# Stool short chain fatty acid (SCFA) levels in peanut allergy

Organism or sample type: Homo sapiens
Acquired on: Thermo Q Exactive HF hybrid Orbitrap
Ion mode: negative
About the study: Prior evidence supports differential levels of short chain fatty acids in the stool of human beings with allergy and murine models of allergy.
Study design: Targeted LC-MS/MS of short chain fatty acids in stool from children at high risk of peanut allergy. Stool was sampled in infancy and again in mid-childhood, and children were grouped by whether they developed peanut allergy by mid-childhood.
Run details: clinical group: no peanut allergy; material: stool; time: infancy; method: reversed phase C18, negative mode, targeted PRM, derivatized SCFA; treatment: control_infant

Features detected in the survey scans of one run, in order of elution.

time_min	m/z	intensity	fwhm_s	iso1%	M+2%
7.08	294.9858	1.1e4	40	-	-
7.08	234.7617	5.4e3	12	-	-
7.08	235.8638	9.6e3	4	-	-
7.08	350.8590	9.5e3	44	-	-
7.08	301.9348	9.0e3	45	-	-
7.08	222.8859	6.2e3	10	-	-
7.08	252.0630	6.0e3	3	-	-
7.08	442.1491	2.0e4	3	-	-
7.08	363.8766	6.3e3	3	-	-
7.09	215.0097	2.7e4	2	-	-
7.09	152.9247	5.3e3	10	-	-
7.10	375.8442	1.5e4	63	-	-
7.10	399.9206	1.4e4	24	-	-
7.10	232.7641	6.9e3	19	-	-
7.10	179.9807	5.3e3	8	-	-
7.10	174.9967	2.5e4	8	-	-
7.10	181.0159	1.2e4	9	-	-
7.10	277.8772	1.2e4	66	-	-
7.10	168.9056	9.0e3	3	-	-
7.10	207.9844	7.4e3	12	-	-
7.10	243.0111	7.2e3	9	-	-
7.10	384.8631	7.1e3	28	-	-
7.10	259.9197	6.6e3	3	-	-
7.11	287.0450	8.4e3	3	-	-
7.11	318.9528	6.0e3	22	-	-
7.11	492.8066	6.0e3	16	-	-
7.11	162.0190	1.4e4	16	-	-
7.11	160.8921	6.5e3	46	-	-
7.11	239.0150	7.1e3	61	-	-
7.12	181.9170	9.6e3	65	-	-
7.12	255.9222	6.6e3	63	-	-
7.12	282.1100	6.0e3	3	-	-
7.13	276.9227	5.6e3	7	-	-
7.14	171.0195	5.3e3	2	-	-
7.14	224.9135	9.7e3	18	-	-
7.14	169.0864	6.3e3	13	-	-
7.14	232.9870	5.5e3	6	-	-
7.14	197.0429	5.3e3	3	-	-
7.15	227.0926	1.6e4	20	-	-
7.15	327.9745	1.4e4	66	-	-
7.15	376.9045	7.4e3	22	-	-
7.15	447.9102	5.7e3	8	-	-
7.16	481.8776	5.7e3	18	-	-
7.16	339.9123	9.2e3	16	-	-
7.16	365.8899	8.2e3	2	-	-
7.16	401.8832	6.0e3	11	-	-
7.17	167.0708	5.6e3	20	-	-
7.17	283.9298	5.3e3	17	-	-
7.17	174.9142	2.3e4	7	-	-
7.17	235.8615	1.5e4	7	-	-
7.17	180.9292	1.2e4	7	-	-
7.17	296.8908	6.1e3	57	-	-
7.19	151.0118	6.7e3	21	-	-
7.19	435.8949	5.5e3	7	-	-
7.19	323.9099	5.4e3	7	-	-
7.19	178.8150	2.9e4	69	-	-
7.19	180.8126	8.4e3	16	-	-
7.19	210.9292	5.6e3	4	-	-
7.19	184.9183	1.8e4	64	-	-
7.19	199.8991	1.2e4	9	-	-
7.19	171.0195	6.6e3	5	-	-
7.19	482.8783	5.7e3	12	-	-
7.20	180.0410	2.3e4	3	-	-
7.20	360.9750	6.6e3	16	-	-
7.21	215.0098	2.5e4	2	-	-
7.21	243.0108	6.8e3	13	-	-
7.21	249.9052	6.3e3	18	-	-
7.21	363.8894	6.6e3	3	-	-
7.21	219.8626	6.0e3	6	-	-
7.22	411.8556	6.8e3	20	-	-
7.22	354.8965	6.5e3	10	-	-
7.22	183.9128	5.7e3	1	-	-
7.22	423.8437	5.5e3	8	-	-
7.22	180.9121	5.3e3	16	-	-
7.23	307.8911	1.8e4	67	-	-
7.23	237.9078	7.4e3	17	-	-
7.23	342.8255	7.2e3	55	-	-
7.23	166.0131	5.4e3	4	-	-
7.23	256.9210	1.2e4	44	-	-
7.24	230.7664	7.8e3	16	-	-
7.24	267.8872	7.6e3	64	-	-
7.24	295.9058	6.6e3	11	-	-
7.24	298.8750	5.4e3	7	-	-
7.24	369.9224	5.4e3	4	-	-
7.25	174.9965	2.5e4	12	-	-
7.25	235.9903	1.5e4	12	-	-
7.25	181.0158	1.1e4	12	-	-
7.25	207.9841	7.0e3	20	-	-
7.25	323.9388	6.3e3	11	-	-
7.26	411.8821	6.0e3	3	-	-
7.26	420.8605	5.6e3	4	-	-
7.26	177.9518	5.4e3	18	-	-
7.26	456.8797	5.4e3	3	-	-
7.27	296.1448	8.8e3	3	-	-
7.27	210.9370	7.5e3	64	-	-
7.27	276.9227	7.1e3	8	-	-
7.27	300.9197	6.7e3	18	-	-
7.27	193.9264	6.4e3	25	-	-
7.27	199.0973	5.5e3	16	-	-
7.27	356.1220	5.9e3	2	-	-
7.28	293.1261	3.1e4	3	18	-
7.28	205.8396	2.3e4	64	-	-
7.28	301.0311	5.8e3	16	-	-
7.29	164.0460	1.2e4	15	-	-
7.29	239.1231	6.6e3	3	-	-
7.29	186.9336	5.4e3	14	-	-
7.29	246.8866	5.3e3	17	-	-
7.29	214.1448	1.4e4	3	-	-
7.29	352.8728	9.1e3	11	-	-
7.29	271.9023	8.0e3	31	-	-
7.29	333.8954	8.6e3	42	-	-
7.29	290.9496	5.4e3	7	-	-
7.30	363.9779	2.0e4	5	-	-
7.30	182.0646	1.4e4	3	-	-
7.30	339.9118	9.6e3	5	-	-
7.30	335.0699	8.8e3	4	-	-
7.30	180.8124	8.3e3	23	-	-
7.30	202.9608	7.5e3	51	-	-
7.30	252.0993	7.0e3	2	-	-
7.30	187.9341	6.9e3	65	-	-
7.30	168.9197	6.5e3	20	-	-
7.30	193.9319	6.5e3	10	-	-
7.30	268.0861	6.4e3	4	-	-
7.30	288.9151	5.5e3	3	-	-
7.30	240.9032	5.3e3	7	-	-
7.30	396.8826	5.3e3	4	-	-
7.30	411.0017	1.7e4	4	-	-
7.30	292.9873	1.4e4	41	-	-
7.30	235.0494	8.9e3	4	-	-
7.30	343.8942	7.6e3	38	-	-
7.30	366.8881	7.4e3	9	-	-
7.30	368.0042	6.2e3	3	-	-
7.31	362.9696	3.3e4	4	-	-
7.31	179.0458	1.7e4	3	-	-
7.31	365.9753	1.7e4	4	-	-
7.31	402.0548	9.6e3	6	-	-
7.31	346.0051	7.2e3	4	-	-
7.31	302.0401	3.1e4	4	-	-
7.31	267.0763	2.8e4	4	-	-
7.31	364.9674	2.3e4	5	-	-
7.31	478.9891	2.0e4	4	-	-
7.31	400.9728	1.8e4	5	-	-
7.31	390.9442	1.3e4	5	-	-
7.31	312.0845	9.4e3	4	-	-
7.31	392.9412	8.8e3	5	-	-
7.31	323.9098	5.8e3	19	-	-
7.32	402.9699	5.5e3	4	-	-
7.32	169.0501	5.5e3	5	-	-
7.33	174.9158	1.1e4	2	-	-
7.33	235.8639	8.0e3	2	-	-
7.33	193.0503	6.0e3	5	-	-
7.33	180.9309	5.9e3	2	-	-
7.33	191.0459	5.9e3	3	-	-
7.33	363.8915	5.6e3	4	-	-
7.33	296.0213	9.7e3	3	-	-
7.33	310.1574	9.0e3	4	-	-
7.33	348.0032	6.4e3	4	-	-
7.34	350.1113	1.7e4	5	-	-
7.34	261.8928	8.2e3	62	-	-
7.34	482.8128	6.2e3	4	-	-
7.34	315.8644	5.3e3	9	-	-
7.34	190.8881	8.0e3	36	-	-
7.34	360.9751	5.7e3	4	-	-
7.34	272.9447	5.3e3	4	-	-
7.35	420.2151	3.0e4	3	23	-
7.35	456.1919	8.6e3	2	-	-
7.35	323.0405	7.1e3	2	-	-
7.35	326.8550	5.8e3	11	-	-
7.35	362.9417	5.8e3	27	-	-
7.35	339.9121	9.5e3	4	-	-
7.35	203.1479	8.5e3	3	-	-
7.35	183.9128	5.9e3	9	-	-
7.35	483.2108	1.1e4	2	-	-
7.35	355.8559	7.5e3	64	-	-
7.35	222.8859	6.1e3	44	-	-
7.35	295.9058	5.3e3	2	-	-
7.36	168.9197	6.2e3	6	-	-
7.36	186.9336	5.3e3	4	-	-
7.36	316.9067	6.2e3	26	-	-
7.37	199.8990	1.2e4	9	-	-
7.37	355.8940	6.0e3	3	-	-
7.37	174.9142	2.2e4	4	-	-
7.37	235.8616	1.5e4	4	-	-
7.37	178.9936	6.4e3	8	-	-
7.38	263.8898	6.3e3	24	-	-
7.38	464.8795	5.8e3	3	-	-
7.38	317.8927	5.3e3	12	-	-
7.38	215.0098	2.5e4	2	-	-
7.38	340.0227	1.0e4	2	-	-
7.38	255.8224	5.6e3	3	-	-
7.38	199.9395	5.4e3	10	-	-
7.39	332.1217	2.4e4	4	20	42
7.39	413.8901	1.4e4	66	-	-
7.39	294.8856	9.5e3	52	-	-
7.40	364.1327	1.4e4	4	-	-
7.40	233.0682	9.8e3	3	-	-
7.40	410.1382	9.2e3	4	-	-
7.40	365.0778	5.7e3	2	-	-
7.40	308.9075	5.5e3	3	-	-
7.40	201.1130	5.4e3	6	-	-
7.40	323.9009	8.0e3	45	-	-
7.41	235.9905	1.5e4	8	-	-
7.41	392.0970	9.8e3	3	-	-
7.41	360.1443	7.3e3	2	-	-
7.41	228.9637	6.3e3	59	-	-
7.41	276.9226	5.9e3	29	-	-
7.41	199.8992	1.3e4	5	-	-
7.41	375.1066	7.2e3	2	-	-
7.41	168.9055	7.0e3	17	-	-
7.41	272.9446	5.5e3	5	-	-
7.42	170.8704	1.3e4	42	-	-
7.42	164.9987	7.0e3	64	-	-
7.42	174.9153	2.1e4	4	-	-
7.42	318.9527	6.0e3	37	-	-
7.42	162.9819	5.6e3	5	-	-
7.43	293.1261	2.3e4	3	-	-
7.43	235.8634	1.2e4	3	-	-
7.43	360.9751	6.6e3	5	-	-
7.43	458.8627	5.6e3	13	-	-
7.43	356.1220	5.7e3	2	-	-
7.43	284.9548	5.7e3	12	-	-
7.43	289.8907	5.3e3	13	-	-
7.44	168.9053	5.5e3	2	-	-
7.44	199.0973	8.2e3	22	-	-
7.44	196.9436	6.0e3	55	-	-
7.44	243.0108	6.6e3	15	-	-
7.44	287.9132	5.6e3	30	-	-
7.45	330.8998	1.3e4	40	-	-
7.45	181.0158	1.1e4	9	-	-
7.45	310.1051	6.3e3	2	-	-
7.45	420.8604	6.2e3	41	-	-
7.45	316.9067	6.0e3	3	-	-
7.45	174.9963	2.3e4	5	-	-
7.45	363.8766	6.3e3	2	-	-
7.45	210.9285	5.6e3	6	-	-
7.46	215.0097	2.1e4	1	-	-
7.46	328.1171	9.2e3	3	-	-
7.46	339.9115	9.1e3	18	-	-
7.46	267.8484	8.6e3	42	-	-
7.46	365.8899	7.4e3	3	-	-
7.46	363.8893	5.9e3	8	-	-
7.47	361.0750	1.0e4	2	-	-
7.47	366.8881	7.6e3	8	-	-
7.47	242.8761	6.8e3	54	-	-
7.47	250.8878	6.6e3	54	-	-
7.47	295.9058	6.2e3	26	-	-
7.47	410.8133	5.4e3	18	-	-
7.47	435.8948	5.3e3	3	-	-
7.47	178.0253	2.3e4	3	-	-
7.47	388.0941	2.0e4	2	-	-
7.47	166.9073	1.8e4	64	-	-
7.47	226.9002	6.8e3	7	-	-
7.47	166.0136	6.6e3	8	-	-
7.47	423.8435	6.5e3	4	-	-
7.48	265.8514	1.1e4	43	-	-
7.48	354.8964	5.9e3	37	-	-
7.48	363.8765	5.7e3	8	-	-
7.48	469.9139	5.4e3	14	-	-
7.49	328.0614	2.0e4	3	-	-
7.49	187.8732	7.0e3	62	-	-
7.50	199.8994	1.3e4	11	-	-
7.50	390.0888	7.3e3	2	-	-
7.50	301.0311	6.1e3	15	-	-
7.50	246.8865	6.0e3	11	-	-
7.50	308.9075	5.6e3	5	-	-
7.50	168.9197	5.3e3	22	-	-
7.51	174.9142	2.3e4	5	-	-
7.51	235.8615	1.5e4	5	-	-
7.51	322.1958	8.3e3	14	-	-
7.51	283.9474	7.7e3	64	-	-
7.51	379.0764	6.1e3	16	-	-
7.51	174.0016	8.2e3	61	-	-
7.51	392.8703	5.9e3	22	-	-
7.52	411.1857	1.5e4	3	-	-
7.52	180.9292	1.1e4	5	-	-
7.52	205.0117	8.4e3	8	-	-
7.52	482.8126	5.8e3	13	-	-
7.52	154.0139	5.6e3	11	-	-
7.52	207.8366	2.4e4	64	-	-
7.52	277.9147	1.6e4	65	-	-
7.52	154.8978	8.6e3	41	-	-
7.52	438.8748	7.5e3	64	-	-
7.52	209.9189	5.5e3	24	-	-
7.52	387.8766	5.4e3	4	-	-
7.53	389.1803	8.8e3	17	-	-
7.53	283.9298	5.3e3	12	-	-
7.54	180.9306	7.0e3	2	-	-
7.54	392.8472	6.6e3	48	-	-
7.54	194.9664	5.4e3	30	-	-
7.54	199.9395	5.3e3	2	-	-
7.54	255.8224	5.8e3	13	-	-
7.54	177.9517	5.6e3	20	-	-
7.54	219.8626	5.4e3	35	-	-
7.55	235.9906	1.5e4	4	-	-
7.55	168.9055	7.0e3	8	-	-
7.55	261.8513	6.4e3	5	-	-
7.55	400.9101	6.1e3	27	-	-
7.55	265.9110	6.4e3	31	-	-
7.56	174.9964	2.2e4	7	-	-
7.56	168.0021	1.3e4	40	-	-
7.56	181.0157	1.1e4	7	-	-
7.56	203.1478	9.5e3	4	-	-
7.56	207.9842	6.1e3	7	-	-
7.56	326.8550	6.0e3	10	-	-
7.56	377.8445	5.5e3	13	-	-
7.57	196.0248	3.1e4	4	-	-
7.57	376.9045	6.8e3	40	-	-
7.57	293.8854	1.8e4	66	-	-
7.57	323.9388	5.7e3	35	-	-
7.58	174.9142	2.3e4	6	-	-
7.58	180.9293	1.0e4	6	-	-
7.58	180.8125	7.6e3	13	-	-
7.58	230.7664	6.0e3	19	-	-
7.59	339.8851	1.3e4	64	-	-
7.59	210.9299	5.9e3	4	-	-
7.59	169.0864	5.6e3	20	-	-
7.59	174.9977	1.9e4	2	-	-
7.60	151.0118	7.2e3	26	-	-
7.60	193.0503	5.6e3	6	-	-
7.60	230.9000	5.5e3	8	-	-
7.60	370.8873	1.3e4	67	-	-
7.61	269.0976	1.1e4	3	-	-
7.61	178.9936	6.4e3	7	-	-
7.61	254.9419	5.8e3	17	-	-
7.61	288.9151	5.8e3	3	-	-
7.61	166.0138	5.5e3	5	-	-
7.61	423.8438	5.4e3	7	-	-
7.61	163.0394	5.3e3	10	-	-
7.62	290.9496	5.4e3	5	-	-
7.63	235.8618	1.5e4	8	-	-
7.63	363.8893	6.3e3	6	-	-
7.63	240.0451	1.7e4	3	-	-
7.64	199.9394	5.8e3	6	-	-
7.64	339.9119	8.5e3	17	-	-
7.65	173.9257	7.3e3	13	-	-
7.65	284.9549	6.0e3	2	-	-
7.65	221.0762	5.6e3	3	-	-
7.66	217.8655	2.9e4	63	-	-
7.66	215.0098	2.9e4	2	-	-
7.66	179.0345	8.8e3	30	-	-
7.66	365.8899	7.7e3	2	-	-
7.66	171.0195	5.8e3	7	-	-
7.66	289.0935	6.8e3	19	-	-
7.67	182.8996	8.4e3	45	-	-
7.68	228.9942	1.8e4	49	-	-
7.68	408.0670	9.1e3	3	-	-
7.68	169.0501	6.9e3	6	-	-
7.68	363.8765	6.0e3	14	-	-
7.68	357.0696	2.4e4	3	-	-
7.68	174.9966	2.2e4	5	-	-
7.68	340.0792	1.8e4	3	-	-
7.68	235.9905	1.5e4	5	-	-
7.68	181.0159	1.0e4	5	-	-
7.68	330.0506	8.5e3	3	-	-
7.68	243.0107	5.8e3	5	-	-
7.69	276.0630	7.4e3	2	-	-
7.69	183.9127	6.4e3	33	-	-
7.69	482.8127	5.3e3	13	-	-
7.69	309.8570	9.3e3	26	-	-
7.69	230.9863	5.5e3	19	-	-
7.70	237.8977	6.4e3	4	-	-
7.70	221.9028	1.1e4	65	-	-
7.70	367.0727	7.5e3	2	-	-
7.70	207.8777	7.0e3	14	-	-
7.70	237.9078	6.7e3	18	-	-
7.70	232.7641	6.3e3	40	-	-
7.70	190.8881	6.3e3	26	-	-
7.70	180.8130	6.0e3	3	-	-
7.70	278.9715	5.5e3	8	-	-
7.71	174.9142	2.1e4	4	-	-
7.71	235.8615	1.4e4	5	-	-
7.71	180.9292	1.1e4	5	-	-
7.71	230.7664	5.4e3	5	-	-
7.71	235.9626	5.4e3	6	-	-
7.72	458.8627	5.9e3	11	-	-
7.73	322.0686	2.1e4	3	-	-
7.73	215.0098	2.1e4	2	-	-
7.73	362.0771	6.4e3	2	-	-
7.73	308.9076	5.6e3	6	-	-
7.73	181.9265	5.6e3	9	-	-
7.73	287.0450	7.9e3	3	-	-
7.73	256.9375	5.6e3	39	-	-
7.73	290.9497	5.9e3	22	-	-
7.74	266.0788	2.5e4	4	-	-
7.74	182.9881	2.1e4	49	-	-
7.74	376.1634	1.3e4	2	-	-
7.74	326.1000	1.1e4	6	-	-
7.74	294.9825	9.9e3	16	-	-
7.74	300.0631	7.6e3	3	-	-
7.74	256.0498	5.8e3	3	-	-
7.74	384.8631	5.8e3	27	-	-
7.74	174.9969	2.2e4	4	-	-
7.74	283.0689	9.7e3	4	-	-
7.74	389.0961	5.5e3	5	-	-
7.75	181.0162	1.1e4	3	-	-
7.75	168.9055	7.3e3	12	-	-
7.75	324.9087	5.3e3	10	-	-
7.76	160.8414	1.3e4	62	-	-
7.76	173.1179	6.5e3	41	-	-
7.76	189.0529	5.9e3	17	-	-
